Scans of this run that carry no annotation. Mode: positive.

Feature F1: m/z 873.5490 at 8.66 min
# m/z;relative abundance
129.0547;6
175.0150;16
201.1093;15
255.1616;6
273.1664;7
401.2125;8
423.1981;22
495.2522;36
496.2598;14
513.2635;25
514.2674;16
531.3821;6
533.3749;9
593.2292;10
733.3815;15
871.1422;6
871.6176;6
873.5471;100

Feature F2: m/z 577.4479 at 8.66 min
# m/z;relative abundance
141.1126;6
173.1513;15
231.1943;6
233.1771;5
241.1923;5
269.7181;12
270.2259;5
301.2128;5
337.1048;5
341.2696;8
563.4019;6
568.9302;33
569.4324;14
569.9412;8
570.4358;6
571.4141;11
575.3896;6
577.4405;100

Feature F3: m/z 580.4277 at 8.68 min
# m/z;relative abundance
115.1114;15
141.1105;16
173.1518;16
231.1934;10
243.1764;7
269.7179;8
341.2648;8
568.9295;31
569.4351;35
569.9365;10
570.4425;7
571.4105;23
571.9096;14
572.4064;7
577.4069;100
577.9484;50
578.4115;58
580.4264;86

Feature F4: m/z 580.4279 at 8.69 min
# m/z;relative abundance
115.1101;13
173.1524;21
214.1519;9
231.1942;12
233.1726;9
269.7188;8
272.1992;8
568.9346;36
569.4324;22
569.9344;10
570.4320;8
571.4095;22
571.9111;18
577.4431;53
577.9476;63
578.4094;23
578.4426;37
580.4263;100

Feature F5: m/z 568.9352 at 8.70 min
# m/z;relative abundance
115.1107;29
129.0501;18
173.1532;73
175.1324;19
185.1317;20
231.1971;37
233.1729;24
269.7167;22
291.2138;19
298.7381;33
299.2423;29
313.2377;34
314.2341;17
337.3024;30
385.8073;18
537.4246;20
549.4038;19
568.9321;100

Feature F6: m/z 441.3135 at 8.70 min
# m/z;relative abundance
175.0146;100
176.0174;11
193.0241;10
301.1537;4
315.1719;9
441.3113;7

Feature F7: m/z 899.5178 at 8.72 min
# m/z;relative abundance
105.0370;5
177.0898;12
178.0927;5
283.2553;5
355.2838;5
369.1560;5
417.1806;5
523.3231;6
545.2371;8
546.2399;5
745.3423;9
777.4821;5
778.4615;5
778.4955;7
895.5434;8
896.7455;5
897.6354;5
899.5116;100

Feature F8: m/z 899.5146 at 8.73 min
# m/z;relative abundance
105.0340;3
111.0414;4
177.0899;10
283.2619;4
311.2408;3
355.2762;5
423.2115;4
441.3079;4
523.3234;7
545.2336;5
577.3651;5
595.3856;3
599.2823;3
684.4431;3
745.3387;3
895.5657;5
896.7226;4
899.5107;100

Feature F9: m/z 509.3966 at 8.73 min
# m/z;relative abundance
98.9829;34
125.0013;15
131.1051;48
141.1634;17
175.0161;14
229.0829;15
239.1387;31
243.0993;26
244.0990;14
369.2399;36
370.2356;12
371.2387;13
379.2938;23
383.2508;30
466.3707;14
486.8079;11
507.3698;12
509.3914;100

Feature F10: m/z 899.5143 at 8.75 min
# m/z;relative abundance
105.0328;5
177.0906;13
283.2601;5
356.2769;5
509.3037;5
545.2336;9
546.2203;6
577.3740;11
599.2838;10
745.3353;6
745.3508;5
777.4785;9
778.4716;8
895.5464;5
895.5865;6
896.5538;7
897.7483;5
899.5119;100

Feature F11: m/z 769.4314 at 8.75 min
# m/z;relative abundance
95.0846;6
99.0806;5
115.1083;5
173.1555;9
175.0127;9
241.1991;6
269.7181;6
270.7018;6
270.9832;5
311.2293;6
337.1050;8
365.1355;100
366.1387;26
367.1411;12
405.3557;5
414.8209;5
427.2827;8
767.5063;6

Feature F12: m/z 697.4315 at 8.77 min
# m/z;relative abundance
107.0887;10
177.0955;14
178.0926;14
195.0939;10
217.0843;11
223.1327;10
228.2020;11
269.2024;11
271.0780;20
291.2401;12
381.1088;15
381.1587;18
583.9270;11
678.5988;11
694.4775;13
695.4529;11
695.5143;13
697.4260;100

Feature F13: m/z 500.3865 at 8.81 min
# m/z;relative abundance
175.0134;100
176.0166;8
177.0875;6
193.0277;7
315.1697;27
455.3249;14
456.3246;5

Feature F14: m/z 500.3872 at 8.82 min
# m/z;relative abundance
175.0143;100
176.0179;8
193.0246;8
315.1680;23
316.1725;7
455.3272;10

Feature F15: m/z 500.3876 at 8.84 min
# m/z;relative abundance
175.0146;100
176.0168;8
193.0266;9
315.1705;28
316.1770;8
455.3263;22
456.3286;5

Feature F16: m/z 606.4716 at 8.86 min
# m/z;relative abundance
115.1106;9
117.0902;6
173.1541;9
175.1299;8
233.1723;3
269.7134;7
298.7427;6
327.2486;4
371.2372;5
587.4571;4
597.7044;4
597.9539;31
598.4526;14
598.9553;5
599.4538;4
600.4353;10
600.9389;4
606.4688;100

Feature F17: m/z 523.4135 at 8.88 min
# m/z;relative abundance
98.9817;10
101.0914;9
105.0304;8
145.1216;26
175.0161;7
209.1179;12
235.1660;9
243.0979;100
244.1054;11
309.1749;7
383.2520;86
384.2527;43
441.3037;7
478.3103;7
479.3187;12
513.3794;7
521.2111;47
523.4114;59

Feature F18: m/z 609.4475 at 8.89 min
# m/z;relative abundance
115.1109;6
173.1526;8
495.2932;4
597.9547;9
598.4569;11
598.9567;6
600.4308;6
606.4663;29
606.9703;32
607.4165;100
607.4688;12
609.4453;45

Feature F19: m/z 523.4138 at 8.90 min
# m/z;relative abundance
124.9968;7
145.0972;5
145.1214;30
146.1240;9
175.0151;7
177.0868;5
187.0343;5
243.0967;78
244.1028;14
251.1947;5
253.1647;5
383.2529;100
384.2535;37
385.2557;8
388.1500;5
479.3118;6
521.2128;32
523.4099;85

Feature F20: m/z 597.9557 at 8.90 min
# m/z;relative abundance
115.1118;14
141.1120;100
142.1154;14
173.1528;44
214.1493;17
225.0733;28
231.1941;20
233.1704;26
234.1773;14
269.7187;38
270.2159;14
289.2367;22
298.7350;19
327.2518;22
327.7632;18
405.3143;15
595.4369;28
597.9562;81

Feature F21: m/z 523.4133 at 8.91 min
# m/z;relative abundance
98.9833;4
124.9973;6
145.1205;21
177.0868;5
187.0338;4
243.0975;73
244.1020;5
383.2546;100
384.2552;17
441.2980;4
480.3186;4
521.2098;22
523.4100;90

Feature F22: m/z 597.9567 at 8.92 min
# m/z;relative abundance
115.1107;21
117.0906;22
141.1125;100
173.1527;70
197.0809;29
214.1555;15
225.0747;52
231.1948;39
233.1737;20
269.7186;19
270.2188;16
272.1935;16
298.7408;24
356.7798;23
411.2702;26
583.4258;29
595.4338;18
597.9540;95

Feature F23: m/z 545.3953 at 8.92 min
# m/z;relative abundance
108.9961;2
120.9660;4
123.9388;2
130.1524;3
175.0144;4
185.1100;6
186.1154;6
193.1205;2
232.9265;2
265.0800;12
266.0699;3
286.2975;3
313.8911;2
436.2604;3
477.3076;9
511.4506;2
542.2344;3
545.3938;100

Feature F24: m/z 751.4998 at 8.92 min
# m/z;relative abundance
97.0625;8
170.1089;7
183.0977;10
265.2440;7
269.1535;7
283.2632;8
309.2742;7
310.2560;7
311.2864;10
311.3496;9
337.1042;56
338.1039;12
343.1479;7
365.1320;11
454.8758;7
565.3881;7
739.4435;8
751.4908;100

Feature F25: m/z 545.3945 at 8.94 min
# m/z;relative abundance
105.0330;2
146.9760;2
171.1373;2
178.0936;2
185.1126;10
185.1453;2
217.1429;2
229.1340;2
244.1581;3
265.0817;17
338.1027;2
405.2397;5
406.2347;2
459.2665;2
477.3112;5
480.3287;2
543.3932;3
545.3922;100

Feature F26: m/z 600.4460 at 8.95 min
# m/z;relative abundance
115.1120;21
117.0900;20
129.0546;15
133.0628;28
161.0577;26
173.1520;55
177.0889;18
179.0681;17
189.0525;18
201.1141;21
225.0756;82
231.1936;26
281.1360;42
299.1484;72
327.2501;30
411.2729;100
412.2784;29
523.3959;19

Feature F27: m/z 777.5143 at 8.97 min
# m/z;relative abundance
115.1099;6
173.1514;6
174.1529;5
231.1927;5
233.1709;5
269.7219;9
289.2444;4
295.1551;5
330.2398;4
337.3092;8
338.3134;5
347.2845;4
401.2157;6
441.2072;5
541.3755;4
772.0836;7
774.5176;5
777.5106;100

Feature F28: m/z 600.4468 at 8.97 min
# m/z;relative abundance
133.0627;56
161.0585;27
173.1502;25
177.0913;18
179.0697;24
180.0704;14
207.0625;14
225.0741;100
255.1940;35
281.1349;23
299.1465;91
327.2522;33
338.1927;18
339.1967;16
411.2701;67
412.2766;20
523.3940;18
555.3816;16

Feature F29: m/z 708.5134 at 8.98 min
# m/z;relative abundance
327.0754;10
328.0822;5
365.1349;100
366.1389;30
383.1381;13
439.2050;18
440.1990;5
495.2597;8
663.4549;25
664.4556;9
665.4631;5
706.4717;6
708.5107;19

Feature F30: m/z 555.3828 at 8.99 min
# m/z;relative abundance
105.0322;19
107.0845;5
123.0455;5
141.1105;4
171.0410;4
177.0900;100
178.0922;24
248.9436;5
283.1842;5
327.2083;5
489.3553;5

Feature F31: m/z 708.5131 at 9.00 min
# m/z;relative abundance
327.0771;9
365.1342;100
366.1369;22
367.1429;8
383.1376;17
439.2020;18
495.2676;11
496.2625;7
621.4261;6
663.4526;19
664.4564;6
665.4596;5
708.5093;25

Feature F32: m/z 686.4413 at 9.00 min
# m/z;relative abundance
99.0746;18
147.0797;14
179.1086;16
207.0616;14
230.1191;17
233.0767;24
266.1351;16
279.1537;15
287.9616;17
325.1562;15
405.3195;14
411.2893;14
494.3433;28
551.4122;14
649.9921;15
683.3459;19
684.5657;16
686.4384;100

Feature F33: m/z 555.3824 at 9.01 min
# m/z;relative abundance
105.0321;19
123.0435;7
163.0781;5
177.0896;100
178.0933;20
215.0094;4
235.1314;4
337.0980;4
472.9800;4
508.4315;4
555.3870;9

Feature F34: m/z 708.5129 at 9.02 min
# m/z;relative abundance
327.0769;6
365.1351;100
366.1379;25
367.1398;7
383.1376;14
439.1992;12
495.2612;7
496.2682;9
663.4506;17
664.4501;5
665.4669;5
708.5114;15

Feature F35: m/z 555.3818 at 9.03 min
# m/z;relative abundance
105.0329;15
106.0337;4
117.0670;4
123.0431;14
141.1141;5
153.0290;4
177.0901;100
178.0925;16
341.2243;4
473.4773;4
520.4033;5
541.3824;4
547.3154;5

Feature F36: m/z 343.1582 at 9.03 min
# m/z;relative abundance
105.0330;49
106.0399;6
123.0859;8
129.0546;7
135.0907;6
163.0740;100
165.0823;6
172.9861;5
175.0186;6
228.0938;5
261.1572;5
264.1635;6
267.1479;7
307.2585;6
309.2022;5
327.0765;7
340.3875;6
341.2599;10

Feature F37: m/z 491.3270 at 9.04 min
# m/z;relative abundance
109.0998;4
111.0417;4
127.1144;6
175.0090;5
211.0486;4
268.1465;4
294.9398;5
295.1549;4
307.2132;4
327.2530;29
328.2563;31
337.1106;4
337.1503;12
339.2221;4
349.1957;4
349.2365;5
352.1704;5
491.3239;100

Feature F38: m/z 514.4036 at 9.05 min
# m/z;relative abundance
97.0650;9
105.0329;29
109.0628;28
141.1608;14
175.0139;100
176.0198;16
177.0907;56
178.0936;19
181.0479;25
199.0583;17
255.1203;26
315.1663;14
329.1835;39
338.1062;12
377.1946;11
469.3437;24
470.3425;14
475.3264;11

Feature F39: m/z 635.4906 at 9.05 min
# m/z;relative abundance
115.1092;9
117.0919;8
173.1516;9
181.0481;6
203.1777;4
211.0919;5
233.1738;8
283.2607;8
328.2574;5
337.1025;8
460.3278;5
626.9751;14
627.4716;10
627.9788;9
629.4595;5
632.5757;4
633.4348;12
635.4875;100

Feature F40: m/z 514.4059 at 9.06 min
# m/z;relative abundance
105.0308;26
109.0642;13
175.0149;100
177.0905;69
178.0955;13
181.0476;36
199.0583;29
255.1214;69
256.1273;13
311.1859;11
315.1692;17
327.2461;9
329.1834;14
330.1865;8
367.2434;15
377.2004;11
469.3401;19
470.3529;9

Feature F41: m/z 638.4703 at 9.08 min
# m/z;relative abundance
115.1103;6
117.0907;21
141.1117;6
173.1519;18
231.1954;7
233.1706;9
298.7369;5
626.9735;22
627.4798;22
627.9779;10
628.4819;6
629.4515;6
629.9483;6
630.4528;6
635.4859;100
635.9882;74
636.4877;54
638.4665;75

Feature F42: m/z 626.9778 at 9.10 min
# m/z;relative abundance
173.1514;81
174.1570;16
214.1556;16
231.1935;21
233.1731;25
235.0621;15
241.1985;15
243.1751;20
269.7189;32
270.2207;14
298.7374;31
327.7530;15
349.2636;16
356.7873;18
613.4612;14
623.4406;47
624.4414;35
626.9728;100

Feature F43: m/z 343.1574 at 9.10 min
# m/z;relative abundance
75.8771;7
105.0323;59
106.0381;13
111.0417;6
128.0695;7
163.0735;100
164.0766;21
178.1679;5
190.0960;6
202.0741;6
209.1150;5
217.0725;5
248.9028;5
291.1926;6
327.0752;13
327.1165;7
340.3912;7
341.2632;11

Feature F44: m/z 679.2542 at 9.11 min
# m/z;relative abundance
261.1103;4
283.2616;6
320.1476;5
337.1036;66
338.1083;12
339.1115;4
365.1357;100
366.1385;29
367.1418;9
368.1560;5
383.1353;9
384.1377;5
663.4534;12
664.4576;4
676.6044;5
677.5014;5
677.6071;6

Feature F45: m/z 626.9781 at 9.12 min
# m/z;relative abundance
115.1088;35
117.0907;16
173.1527;63
174.1524;16
231.1946;17
233.1727;22
243.1759;16
269.7204;22
298.7371;21
327.7563;17
341.2664;14
356.7810;17
623.1519;13
623.4388;77
624.4350;34
624.7865;17
625.1253;14
626.9728;100

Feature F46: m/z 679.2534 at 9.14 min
# m/z;relative abundance
337.1028;49
338.1053;15
365.1333;100
366.1365;24
676.6171;5

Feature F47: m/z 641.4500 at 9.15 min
# m/z;relative abundance
115.1108;8
173.1524;13
214.1550;7
272.6975;4
629.4548;10
629.9514;6
630.4565;4
637.9663;100
638.4680;95
638.9671;50
639.4692;19
639.5329;4
641.4474;31

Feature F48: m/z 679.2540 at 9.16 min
# m/z;relative abundance
283.2634;6
337.1036;53
338.1085;19
365.1344;100
366.1379;38
367.1403;7
676.6083;10
677.4417;5

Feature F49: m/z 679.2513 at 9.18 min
# m/z;relative abundance
279.1320;5
337.1031;55
338.1068;10
339.1113;6
365.1346;100
366.1388;21
677.6081;4

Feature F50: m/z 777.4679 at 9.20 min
# m/z;relative abundance
137.0947;5
175.0098;10
177.0875;14
255.2284;6
297.0710;6
305.1470;6
375.1028;6
377.1993;7
378.2013;6
399.1724;13
400.1870;6
417.1886;22
418.1895;17
497.1508;6
637.3249;6
773.5906;6
774.5636;7
777.4672;100

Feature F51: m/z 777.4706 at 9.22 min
# m/z;relative abundance
175.0123;6
177.0898;14
178.1007;7
205.0806;6
293.6984;6
311.3040;6
366.1371;7
375.1169;7
377.1953;8
378.2000;7
396.3639;5
399.1794;17
408.2750;6
417.1866;40
418.1927;9
497.1488;13
638.3212;13
777.4692;100

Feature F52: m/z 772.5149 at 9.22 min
# m/z;relative abundance
105.0319;20
111.0445;17
177.0894;45
178.0950;13
213.1653;9
323.8957;9
337.1013;13
365.8062;9
367.2107;10
377.1931;100
378.2000;12
417.1883;14
485.2677;9
616.3220;14
755.4860;49
756.4883;17
757.4974;11
770.5897;11

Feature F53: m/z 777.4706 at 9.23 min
# m/z;relative abundance
105.0323;8
120.9650;6
177.0891;9
214.1576;5
295.1414;5
365.1365;5
373.1050;6
377.1957;9
379.1934;7
399.1765;9
400.1792;6
417.1880;29
418.2016;9
497.1567;7
637.3029;6
757.4991;7
774.5516;7
777.4656;100

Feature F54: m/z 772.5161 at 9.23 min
# m/z;relative abundance
98.9813;12
105.0319;27
107.9649;10
111.0423;12
177.0885;71
178.0898;11
193.0265;10
377.1933;100
378.1971;41
379.1973;12
399.1744;21
417.1891;24
615.3306;10
755.4824;66
756.4847;37
757.4883;23
770.6098;10
772.5056;10

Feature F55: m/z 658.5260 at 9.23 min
# m/z;relative abundance
154.1106;12
243.1693;11
250.1591;11
256.2584;12
269.7180;22
270.2179;10
309.2787;20
310.2755;10
337.1013;14
341.2690;14
345.9119;10
365.1325;19
382.3708;10
411.3679;13
429.2914;10
597.4856;12
656.4973;24
658.5236;100

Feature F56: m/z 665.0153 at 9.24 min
# m/z;relative abundance
115.1123;11
117.0915;18
173.1500;22
183.1004;11
199.1652;15
251.0529;13
337.1014;23
365.1361;50
366.1358;32
437.3532;14
655.9887;37
656.5016;24
657.0026;12
658.9630;18
661.4609;13
663.4355;14
663.4767;19
665.0099;100

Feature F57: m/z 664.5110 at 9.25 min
# m/z;relative abundance
115.1098;9
117.0887;9
173.1528;10
231.1916;8
233.1741;8
270.2209;8
283.2617;6
337.0968;8
365.1363;27
383.3313;6
655.9857;16
656.4913;9
658.4738;7
661.4777;11
661.5394;6
662.4999;7
662.8430;9
664.5074;100

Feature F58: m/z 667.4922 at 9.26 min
# m/z;relative abundance
115.1107;20
117.0892;14
173.1527;14
233.1783;8
327.7613;12
337.1051;10
365.1370;20
366.1352;9
655.9926;28
656.4950;13
656.9973;11
657.5000;9
658.9772;10
664.4524;13
664.5110;100
665.0095;95
665.5113;39
667.4926;90

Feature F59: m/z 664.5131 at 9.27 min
# m/z;relative abundance
108.0867;4
115.1116;7
117.0902;5
173.1524;9
233.1765;3
269.7221;3
270.2260;3
298.7411;3
365.1363;8
385.8052;3
405.3182;3
655.9991;7
656.4981;8
657.0059;5
658.4764;4
662.1984;3
662.4793;3
664.5104;100

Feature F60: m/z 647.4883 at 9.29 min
# m/z;relative abundance
95.0846;11
151.0727;10
173.1538;20
198.1256;11
201.1171;11
234.1721;12
243.1773;9
243.9406;9
330.7367;10
337.1057;100
338.1123;15
356.7708;11
365.1332;18
533.4922;11
610.4036;11
630.9734;10
644.4605;11
647.4808;81

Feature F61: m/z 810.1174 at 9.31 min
# m/z;relative abundance
115.1112;9
116.1160;7
156.0963;7
173.1516;19
175.1387;9
231.1918;12
283.2625;29
337.1047;8
341.2680;11
365.1382;24
369.2783;11
415.2378;9
475.7426;7
802.5955;8
806.5543;8
806.6132;7
807.6036;7
810.1158;100

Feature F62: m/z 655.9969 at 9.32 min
# m/z;relative abundance
115.1105;37
117.0886;17
173.1526;64
231.1953;20
233.1741;21
269.7157;34
270.2158;21
289.2383;25
298.7403;19
299.2420;16
309.2818;21
337.1013;32
338.1069;35
339.1075;17
405.3173;15
652.4178;14
653.9960;22
655.9947;100

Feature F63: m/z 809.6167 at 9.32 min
# m/z;relative abundance
115.1109;6
117.0899;8
173.1517;15
174.1532;6
233.1718;14
283.2654;11
284.2681;7
307.2584;5
347.2700;4
362.1588;5
365.1347;13
377.1915;5
499.3294;5
801.0896;4
803.5898;4
807.4677;4
807.5516;5
809.6154;100

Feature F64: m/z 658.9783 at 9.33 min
# m/z;relative abundance
115.1123;39
117.0919;17
173.1537;63
231.1949;35
233.1710;35
241.1987;16
243.1775;23
269.7180;28
298.7433;21
301.7168;14
309.2798;22
327.7521;17
365.1349;17
388.2770;14
655.9944;100
656.4970;78
656.9957;24
658.9746;36

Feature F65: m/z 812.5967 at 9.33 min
# m/z;relative abundance
115.1111;27
173.1534;16
174.1581;8
175.1297;8
231.1927;15
283.2638;11
334.1621;8
338.1097;8
341.2715;14
362.1704;8
365.1320;24
366.1446;12
379.1776;8
541.3501;10
809.6191;56
810.1163;64
810.6120;63
812.5941;100

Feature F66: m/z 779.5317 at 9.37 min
# m/z;relative abundance
211.0543;7
243.1649;7
265.1435;7
265.1694;7
277.1741;7
337.1033;12
340.3152;7
363.9414;9
401.2192;10
417.1873;11
441.2104;11
443.8654;7
736.5915;7
775.5727;7
776.3969;7
776.8900;7
777.4676;19
779.5244;100

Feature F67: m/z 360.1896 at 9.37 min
# m/z;relative abundance
105.0320;30
163.0738;100
164.0785;11

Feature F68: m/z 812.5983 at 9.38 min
# m/z;relative abundance
115.1104;16
116.1145;11
173.1539;29
174.1555;8
175.1289;11
233.1732;10
283.2631;21
284.2667;12
323.1096;9
341.2674;9
365.1333;15
369.2582;9
541.3686;11
809.6161;53
810.1187;100
810.6147;69
810.6815;9
812.5900;93

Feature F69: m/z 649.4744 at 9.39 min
# m/z;relative abundance
115.1126;5
173.1515;15
185.1237;5
231.1891;11
259.2621;5
261.1043;4
269.7182;5
281.2605;5
285.2725;5
337.1046;100
338.1054;22
343.2782;5
365.1310;7
380.2124;5
386.3114;5
646.5249;9
647.5024;5
649.4661;45

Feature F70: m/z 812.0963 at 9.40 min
# m/z;relative abundance
115.1107;5
117.0892;9
129.0551;9
173.1511;14
283.2629;12
365.1332;46
366.1381;14
808.6781;9
809.6149;63
809.6871;6
810.1161;100
812.0910;73

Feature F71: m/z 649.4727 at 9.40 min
# m/z;relative abundance
115.1093;6
175.1327;8
231.1980;8
255.2251;4
295.1960;4
311.2899;4
329.2633;4
330.2416;4
332.2173;4
337.1035;100
338.1080;25
355.2838;6
365.1275;5
396.3717;5
540.4027;5
646.4977;6
646.5328;7
649.4634;51

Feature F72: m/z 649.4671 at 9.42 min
# m/z;relative abundance
173.1544;8
243.1804;4
298.7350;4
307.1554;5
337.1019;100
338.1079;26
365.1306;5
646.4666;4
646.5209;4
649.4612;57

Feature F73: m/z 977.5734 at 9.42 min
# m/z;relative abundance
111.0438;9
153.0301;12
417.1807;12
477.2572;12
527.2193;36
542.6741;9
545.2256;9
577.3044;13
599.2805;47
600.2849;18
617.2921;50
618.2924;12
661.3160;13
837.4055;12
838.4225;10
956.5861;14
957.6110;11
977.5772;100

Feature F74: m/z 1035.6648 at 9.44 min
# m/z;relative abundance
149.1364;7
201.1173;7
216.1685;8
294.2064;6
335.2283;7
357.1880;6
370.0584;6
621.3920;7
685.4580;9
691.3787;6
695.4026;7
710.4077;7
763.4567;9
909.5045;8
1014.6647;8
1030.6993;8
1032.8068;9
1035.6567;100

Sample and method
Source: Homo sapiens
Mass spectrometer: maXis
Material: skin swab
Title: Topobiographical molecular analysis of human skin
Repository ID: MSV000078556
